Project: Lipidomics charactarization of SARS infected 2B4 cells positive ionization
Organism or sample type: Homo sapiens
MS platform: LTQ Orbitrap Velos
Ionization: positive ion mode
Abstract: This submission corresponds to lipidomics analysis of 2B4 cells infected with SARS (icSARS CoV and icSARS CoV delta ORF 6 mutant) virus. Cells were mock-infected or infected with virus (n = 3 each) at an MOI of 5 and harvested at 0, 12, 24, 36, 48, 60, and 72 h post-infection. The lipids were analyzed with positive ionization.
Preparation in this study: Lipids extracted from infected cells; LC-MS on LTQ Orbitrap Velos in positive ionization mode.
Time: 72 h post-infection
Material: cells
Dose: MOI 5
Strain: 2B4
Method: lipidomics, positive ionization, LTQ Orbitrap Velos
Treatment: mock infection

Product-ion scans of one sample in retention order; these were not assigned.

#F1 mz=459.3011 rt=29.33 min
347.1765	100
403.2327	85
291.1141	64
402.2262	24
346.1655	8
339.2883	8
235.0533	7

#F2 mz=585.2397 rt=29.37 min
568.1176	100
211.1435	24
339.9812	16
529.3765	14
566.7350	5

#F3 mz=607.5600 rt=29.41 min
607.5659	100
266.2158	60
265.2201	59
267.2076	32
268.2108	25
532.5524	16
322.2444	15
551.3679	13
247.2001	12
248.2015	12
321.2337	10
533.5502	9
589.4874	8
249.1946	7
135.0339	6
323.2521	5
151.0740	5
550.5342	5
250.2197	4
165.0825	4
149.0722	4
137.0634	4
269.2312	4
163.0671	3
136.0182	3
342.2625	3
166.1024	3
324.2539	2

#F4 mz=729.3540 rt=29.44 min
339.9476	100
678.3080	13
650.2807	11
293.2313	11
636.3293	8
279.2039	7
694.2674	6
538.1508	5
552.1661	5
566.1567	5
711.5024	5
275.1961	4
524.1162	4

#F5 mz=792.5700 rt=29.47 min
607.5826	100
606.6313	20
605.6227	13
774.6059	12
758.6136	4
608.3177	4

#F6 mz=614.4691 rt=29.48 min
597.4318	100
327.2632	85
596.4445	80
558.3577	61
579.3759	42
269.1580	33
328.3757	31
513.4205	25
595.8036	24
270.2759	24
203.1199	17
358.2183	15
275.0491	15
527.5585	14
287.2466	10
557.4422	10
481.3393	9
309.2805	9
606.1096	9
381.3612	8
357.0251	8
555.4253	8
157.1787	7
171.1070	7
307.0193	7
271.2674	7
578.4046	7
359.1749	6

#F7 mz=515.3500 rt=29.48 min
459.2929	100
458.2900	60
402.2271	50
403.2308	46
346.1644	11
401.2242	9
347.1671	6
415.3171	6
457.2871	6
433.3276	4

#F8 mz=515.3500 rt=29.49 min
458.3083	100
459.2390	53
457.3726	13

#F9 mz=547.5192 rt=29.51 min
210.1668	100
530.5067	84
227.1949	35
529.5148	5
505.3290	5
512.5270	4

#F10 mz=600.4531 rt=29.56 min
313.2497	100
314.2336	62
582.2545	35
513.3804	27
583.3822	23
544.3590	16
269.1553	10
203.1206	6
325.3254	5
360.0925	5
341.2972	5
387.3593	5
342.1655	4

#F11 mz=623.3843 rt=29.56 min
511.2607	100
455.1978	52
567.3231	30
184.0733	18
399.1354	10

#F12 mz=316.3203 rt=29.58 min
316.3171	100
298.3000	40
270.2466	33
106.0727	16
260.1300	12
297.3151	9
259.1469	5
284.2973	5
241.9770	3
299.2772	2
204.0774	2
188.1331	2
246.2550	2
287.3368	2
187.1061	2

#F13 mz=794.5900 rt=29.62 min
609.5929	100
776.5632	83
183.9939	71
607.5836	58
523.4875	36
608.5832	30
408.2860	21
653.5810	17
549.5003	16
521.4590	15
760.6112	14
390.3490	12
777.6420	12
606.6028	11
528.2845	8
794.5916	7
184.9370	6
535.5355	6
495.5259	6
387.3398	6
614.7214	6
551.5870	5
605.5885	5
654.6684	4

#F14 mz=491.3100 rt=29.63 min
434.2610	100
435.2474	82
210.1252	31
473.3970	23
474.4070	18
433.2636	17
227.1668	10
472.4680	9
455.3616	7
233.1068	5

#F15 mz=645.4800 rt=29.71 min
627.4140	100
628.4177	35
589.4051	32
132.0769	25
183.9886	23
341.2754	15
307.2130	13
475.3594	11
360.2917	9
609.5025	8
133.1421	8
356.3389	8
359.3143	8
503.4100	7
637.3392	7
610.5206	6
287.1955	6
571.5477	6
293.2925	5
615.3698	5
305.2908	5
355.3395	5
335.2982	5
342.3000	5
599.4010	5
265.1825	5
588.7654	4
363.2977	4

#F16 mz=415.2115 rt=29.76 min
270.2790	100
171.1380	98
271.2824	16
172.1412	9

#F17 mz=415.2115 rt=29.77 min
270.2682	100
171.1178	49
119.0687	47
271.2604	21
295.1040	10
172.1055	5

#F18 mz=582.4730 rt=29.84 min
372.3016	100
298.2900	67
564.4655	59
373.2897	58
316.2986	57
526.2856	7
456.3409	4

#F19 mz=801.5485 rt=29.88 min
184.0731	100
219.1740	26
185.0770	11
124.9996	4

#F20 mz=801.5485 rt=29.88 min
219.1068	100
784.5460	32
783.7311	21
184.0086	16
728.4526	8
782.6235	8
203.0838	7
621.4530	5
581.3985	5
620.5389	5
580.4029	5

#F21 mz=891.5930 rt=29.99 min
873.6570	100
706.6065	95
631.6183	25
539.3931	22
538.5047	13
874.6393	13
862.6873	11
855.5267	10
507.3033	9
835.5031	8
582.3371	8
847.7062	8
705.6279	7
832.5913	7
611.4465	6
790.6094	6
831.5704	5
605.5175	5
505.2856	5
845.6040	5
803.5146	4

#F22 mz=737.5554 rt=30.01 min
184.0164	100
719.5215	51
737.5483	28
185.0254	18
720.5068	16
263.1927	14
475.2961	12
497.3875	9
601.5618	8
639.6371	7
596.5848	6
681.4109	6
552.6163	6
496.3039	5
661.5358	5
483.3961	4
625.4885	4

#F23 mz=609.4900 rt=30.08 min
298.3103	100
609.4916	72
299.3133	26
590.4772	7
337.2008	7
591.4810	5
237.1118	5

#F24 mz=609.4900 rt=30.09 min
298.2968	100
609.4865	31
299.2888	29
590.5311	19
591.4999	13
553.3750	6
337.1831	5

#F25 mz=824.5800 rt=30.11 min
806.6215	100
639.6033	67
184.0236	33
551.5259	20
611.5651	16
625.5054	12
788.6080	10
790.6133	8
550.5023	7
482.3916	7
544.3589	6
805.8305	6
807.6062	6
464.3513	6
566.4921	5
552.5444	5
524.6099	5
523.4849	5
578.5649	4

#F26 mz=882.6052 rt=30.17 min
864.5660	100
622.4979	83
795.5816	22
282.9549	20
865.5881	17
697.5509	16
621.5535	16
184.1244	15
846.6020	14
544.3319	14
627.6345	14
600.5538	11
623.5563	11
287.0306	10
826.7515	10
683.5760	9
836.6594	9
599.8563	8
823.6631	8
607.7375	8
838.6740	7
848.6464	6
744.2949	6
866.6202	5
606.6882	5
723.4510	5
784.6763	5
601.5419	5

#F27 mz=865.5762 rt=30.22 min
680.6022	100
847.6167	29
679.7081	12
848.5959	9
605.6385	7
654.6861	6
652.6777	5
806.6497	4

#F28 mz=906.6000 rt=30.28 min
888.7151	100
847.5756	28
646.5762	26
721.5069	19
859.0777	15
889.7023	15
833.5629	14
283.0178	14
650.6758	13
604.7257	12
610.4796	11
877.3914	11
765.6121	10
850.6207	10
826.4172	9
651.6457	9
860.6433	9
606.6201	8
285.0464	8
548.0258	8
490.3682	8
895.9903	8
870.7390	7
776.0366	7
623.5499	7
707.5219	6
645.6409	6
801.6355	6

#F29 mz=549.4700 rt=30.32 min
549.4705	100
270.2788	31
271.2822	24
219.1742	11
220.1775	6
305.2107	2
437.2225	2
306.2141	2

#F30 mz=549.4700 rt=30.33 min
493.3207	100
270.2663	43
271.2691	26
437.2336	10
219.1608	9
492.6760	5

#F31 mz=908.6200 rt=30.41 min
648.5507	100
890.6025	50
283.0773	19
647.5707	18
891.6358	17
650.6173	16
872.6019	10
626.6466	8
607.5792	8
570.4441	8
649.5829	7
879.7374	7
764.6831	6
905.1390	6
635.6099	6
284.1765	6
287.0040	6
550.4797	5
311.2462	5
808.5793	5
821.5532	5
778.0703	5
761.5297	4
652.4600	4
628.7163	4

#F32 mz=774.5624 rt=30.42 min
183.9992	100
589.5802	44
756.6016	36
390.2461	6
522.3528	5
633.5381	4

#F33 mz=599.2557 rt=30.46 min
582.1302	100
313.2582	64
225.1573	33
339.9980	17
543.3330	8
580.6948	6
269.2074	6

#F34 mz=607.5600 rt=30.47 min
551.3471	100
495.3162	12
265.2512	6
266.2371	6
552.0784	4

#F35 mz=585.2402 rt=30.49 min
568.2380	100
567.5817	64
529.3467	54
566.4753	33
211.1207	33
339.9845	20
298.2913	17
297.2052	10
528.4007	10
299.2534	8
270.1604	6
269.2228	5
473.2932	5
325.2499	5

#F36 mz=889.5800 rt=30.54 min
184.0730	100
283.0185	93
284.0215	25
285.0233	14
607.5577	13
185.0760	12
505.2295	7
207.9971	7
255.2318	5
236.0315	5

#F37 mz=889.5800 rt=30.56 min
629.5691	100
871.6420	54
282.9955	42
872.5503	34
505.2279	24
628.6162	20
607.5579	16
627.6279	13
853.6852	10
647.5823	10
285.1123	9
606.5941	8
283.9735	8
590.6279	8
604.5995	7
845.7297	6
341.3710	6
870.3466	5
704.6425	5
630.5311	4
605.5667	4
603.5712	4
345.2843	4

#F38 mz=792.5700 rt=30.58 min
607.5502	100
606.6009	20
605.5609	14
608.1682	5

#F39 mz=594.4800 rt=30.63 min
576.4948	100
299.2932	56
298.2570	55
575.5066	49
509.4473	48
538.3473	40
184.0385	38
534.4858	25
577.4194	23
300.2554	12
322.1995	11
585.6599	11
537.3271	11
185.0191	11
321.2038	10
535.3969	10
517.4391	8
340.1477	7
520.5219	7
516.4763	6
547.5350	6
267.2960	4

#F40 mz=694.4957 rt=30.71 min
607.4098	100
184.0191	28
638.4878	26
676.5070	22
514.4648	9
337.3289	8
677.5309	5
582.5049	5

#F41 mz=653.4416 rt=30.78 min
635.4851	100
533.3635	75
597.3614	48
515.3438	34
517.3864	29
341.2965	15
625.4069	12
367.3013	11
259.0611	10
634.8496	9
369.2696	9
251.1209	9
199.0745	8
365.2837	7
383.2603	6
569.3854	5
169.0481	5
596.4806	5
277.1528	5
541.2870	5
229.1760	5
239.1831	4

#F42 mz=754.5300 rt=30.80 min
183.9971	100
184.9726	25
185.9825	11
736.5178	8
613.4993	5

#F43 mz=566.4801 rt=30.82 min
566.4792	100
104.1070	44
298.3104	27
548.4674	13
184.0733	8
316.3206	7
295.1904	6
356.2423	4

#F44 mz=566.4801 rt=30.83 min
548.4767	100
298.2806	85
316.2823	16
295.1608	13
510.3604	9
356.2468	8
509.3984	6
549.4376	5
440.3380	4

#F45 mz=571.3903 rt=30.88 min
459.2652	100
515.3275	34
403.2027	20
571.3860	4

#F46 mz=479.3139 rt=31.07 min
367.1897	100
367.1086	58
423.1716	23
349.1794	15
233.1523	5
479.3155	5

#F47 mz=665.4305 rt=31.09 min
647.4534	100
609.3685	64
591.4171	13
443.2856	10
499.3646	7
648.1891	5
553.3210	5

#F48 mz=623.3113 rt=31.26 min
567.3287	100
606.2266	92
267.2132	55
321.9875	28
511.2773	12

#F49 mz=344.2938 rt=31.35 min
288.2651	100
326.2428	78
327.1918	67
329.3216	61
298.2513	45
330.3033	36
273.3208	31
274.2879	30
325.3795	28
270.3248	20
260.2848	17
312.1318	17
248.2966	15
328.1132	15
259.2166	14
247.3026	13
287.3204	13
203.1544	12
308.2685	12
300.2655	11
302.2342	11
245.2400	10
283.2888	10
246.2595	10
289.2634	10
269.3172	9
241.2238	9
198.1273	8

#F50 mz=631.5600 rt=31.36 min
341.2893	100
342.2872	20
293.2672	16
347.2720	16
575.4092	14
265.2364	13
613.5671	12
557.5673	10
273.2463	9
291.2319	8
346.2792	8
343.2975	8
349.3036	6
267.2324	6
345.2826	5

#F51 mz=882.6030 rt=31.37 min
864.5448	100
622.6101	77
283.0376	24
865.4777	21
795.6309	17
183.9270	14
846.5557	13
623.6006	12
823.6486	10
847.6755	10
697.7043	9
874.2645	9
600.5392	9
558.5100	9
621.6287	8
286.9793	8
822.7196	8
605.7129	7
625.5624	6
826.6978	6
779.4917	6
599.5101	6
683.5812	6
627.7419	5
741.6862	5
537.5288	4
777.3072	4
796.7044	4
